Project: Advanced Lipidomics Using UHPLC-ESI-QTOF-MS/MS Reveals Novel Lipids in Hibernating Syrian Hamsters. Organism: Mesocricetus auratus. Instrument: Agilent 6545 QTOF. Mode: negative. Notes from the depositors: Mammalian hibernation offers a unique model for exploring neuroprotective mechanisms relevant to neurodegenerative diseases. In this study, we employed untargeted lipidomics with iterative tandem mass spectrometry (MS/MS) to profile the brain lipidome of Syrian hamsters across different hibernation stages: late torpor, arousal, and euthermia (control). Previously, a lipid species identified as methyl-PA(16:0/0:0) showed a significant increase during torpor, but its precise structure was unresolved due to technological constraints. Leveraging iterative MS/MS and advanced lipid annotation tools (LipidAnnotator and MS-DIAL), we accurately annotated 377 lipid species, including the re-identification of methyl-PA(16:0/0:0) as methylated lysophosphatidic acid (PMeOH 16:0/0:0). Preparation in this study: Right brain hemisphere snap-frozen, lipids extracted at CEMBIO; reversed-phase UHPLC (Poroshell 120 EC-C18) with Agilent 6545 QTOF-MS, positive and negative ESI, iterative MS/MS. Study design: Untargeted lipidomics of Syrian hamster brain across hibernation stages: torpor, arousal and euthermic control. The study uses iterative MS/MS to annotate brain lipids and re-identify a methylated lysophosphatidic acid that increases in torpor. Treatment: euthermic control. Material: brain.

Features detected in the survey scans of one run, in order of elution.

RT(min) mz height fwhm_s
0.11 102.974 8.9e2 30
0.43 340.203 8.8e2 6
0.47 169.980 8.3e2 5
0.67 281.248 2.2e3 19
0.68 347.047 5.2e3 2
0.69 629.156 3.8e3 2
0.69 403.008 3.6e3 2
0.69 651.137 2.8e3 2
0.69 299.985 7.3e2 2
0.70 423.033 3.3e3 2
0.70 607.173 3.0e3 3
0.70 121.029 2.9e3 4
0.70 409.038 2.0e3 3
0.70 565.047 2.0e3 3
0.70 606.074 1.9e3 2
0.70 302.098 1.8e3 3
0.70 235.007 1.7e3 1
0.70 255.013 1.7e3 2
0.70 165.019 1.5e3 4
0.70 613.139 1.4e3 2
0.70 284.088 1.2e3 3
0.70 368.057 9.4e2 3
0.70 317.098 8.3e2 3
0.70 290.978 5.6e3 3
0.70 158.973 5.2e3 3
0.70 500.084 4.1e3 2
0.70 382.100 2.6e3 3
0.70 379.028 1.6e3 3
0.70 581.275 1.3e3 3
0.70 196.024 1.3e3 4
0.70 425.032 1.1e3 3
0.70 243.028 1.1e3 2
0.70 301.946 1.0e3 2
0.70 262.055 1.0e3 3
0.70 101.061 9.9e2 2
0.70 609.306 8.8e2 3
0.71 268.012 4.4e3 2
0.71 110.985 3.3e3 2
0.71 226.036 3.2e3 4
0.71 188.983 3.0e3 3
0.71 315.081 2.9e3 2
0.71 544.108 2.6e3 2
0.71 497.161 2.6e3 2
0.71 144.066 2.4e3 4
0.71 392.063 2.1e3 2
0.71 560.140 2.0e3 2
0.71 629.274 2.0e3 2
0.71 411.052 1.9e3 3
0.71 246.989 1.8e3 2
0.71 186.041 1.8e3 3
0.71 615.258 1.5e3 2
0.71 427.054 1.4e3 2
0.71 155.046 1.4e3 4
0.71 224.023 1.3e3 2
0.71 367.029 1.2e3 2
0.71 334.021 1.2e3 3
0.71 381.044 1.2e3 2
0.71 252.017 1.2e3 3
0.71 595.290 1.1e3 3
0.71 377.135 1.1e3 3
0.71 159.066 9.7e2 2
0.71 238.002 9.2e2 2
0.71 321.035 9.2e2 2
0.72 218.994 5.8e3 3
0.72 129.019 5.8e3 2
0.72 200.056 5.7e3 2
0.72 187.097 5.2e3 2
0.72 218.067 5.1e3 3
0.72 170.045 5.0e3 2
0.72 241.013 4.8e3 2
0.72 156.030 4.5e3 3
0.72 163.024 4.4e3 3
0.72 301.064 4.3e3 2
0.72 283.068 3.7e3 3
0.72 439.048 3.7e3 3
0.72 182.046 3.4e3 4
0.72 131.034 3.4e3 2
0.72 471.075 3.3e3 2
0.72 324.093 3.3e3 2
0.72 292.050 3.2e3 2
0.72 415.069 3.0e3 1
0.72 196.972 2.7e3 2
0.72 142.051 2.6e3 3
0.72 106.981 2.5e3 3
0.72 441.064 2.4e3 2
0.72 161.006 2.3e3 2
0.72 171.005 2.3e3 2
0.72 230.103 2.3e3 2
0.72 366.044 2.2e3 3
0.72 145.014 2.2e3 5
0.72 280.103 2.1e3 2
0.72 396.054 2.0e3 3
0.72 173.083 2.0e3 3
0.72 250.056 2.0e3 2
0.72 149.986 2.0e3 1
0.72 182.012 2.0e3 2
0.72 139.006 1.9e3 2
0.72 199.072 1.9e3 2
0.72 160.061 1.9e3 2
0.72 276.036 1.8e3 2
